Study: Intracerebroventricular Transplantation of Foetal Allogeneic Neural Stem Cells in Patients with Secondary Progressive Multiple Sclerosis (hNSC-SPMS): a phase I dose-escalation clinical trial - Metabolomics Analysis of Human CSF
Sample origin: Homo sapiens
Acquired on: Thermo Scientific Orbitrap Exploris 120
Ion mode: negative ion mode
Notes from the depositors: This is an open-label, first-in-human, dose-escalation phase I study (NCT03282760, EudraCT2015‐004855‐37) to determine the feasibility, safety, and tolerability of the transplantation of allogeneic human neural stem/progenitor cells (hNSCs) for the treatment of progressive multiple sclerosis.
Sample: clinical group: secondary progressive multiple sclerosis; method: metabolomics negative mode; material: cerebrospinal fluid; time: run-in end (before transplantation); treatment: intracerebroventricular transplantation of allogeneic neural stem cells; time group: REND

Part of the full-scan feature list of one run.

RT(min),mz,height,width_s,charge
2.12,227.0046,1.8e6,1,-
2.12,226.0071,2.1e6,1,-
2.13,149.0096,5.2e6,2,-
2.13,315.0579,3.8e6,2,-
2.13,371.0660,1.9e6,1,-
2.13,361.0633,1.7e6,2,-
2.13,299.0809,1.6e7,1,-
2.13,285.0652,1.1e7,2,-
2.13,300.0800,2.2e6,1,-
2.13,301.0777,1.8e6,1,-
2.14,671.0999,1.7e6,5,-
2.14,376.2974,4.1e6,2,1
2.14,239.1288,3.8e6,1,1
2.14,373.0452,2.0e6,3,-
2.14,375.0245,4.1e6,2,1
2.14,243.1965,2.7e6,1,-
2.14,377.0037,1.6e6,1,-
2.14,447.0641,1.5e6,2,1
2.15,223.1340,3.9e6,1,-
2.15,300.0258,2.5e6,1,1
2.15,227.1653,2.2e6,1,-
2.16,299.0806,4.5e8,1,1
2.16,285.0652,7.9e7,1,1
2.16,286.0648,1.0e7,1,1
2.16,167.0202,4.2e6,1,-
2.16,302.0771,3.7e6,1,1
2.16,365.1641,3.4e6,8,1
2.16,209.0307,2.8e6,1,-
2.16,595.1018,2.6e6,5,1
2.16,303.0746,1.5e6,1,-
2.17,397.1903,2.6e6,1,-
2.18,473.2180,8.3e7,1,1
2.18,459.2025,1.9e7,1,1
2.18,157.1234,1.6e7,2,1
2.18,449.1737,5.3e6,1,1
2.18,134.8947,2.7e6,6,-
2.18,571.3277,1.9e6,1,-
2.18,487.4189,1.9e6,1,1
2.18,453.2710,1.6e6,12,1
2.19,371.0658,8.3e7,1,1
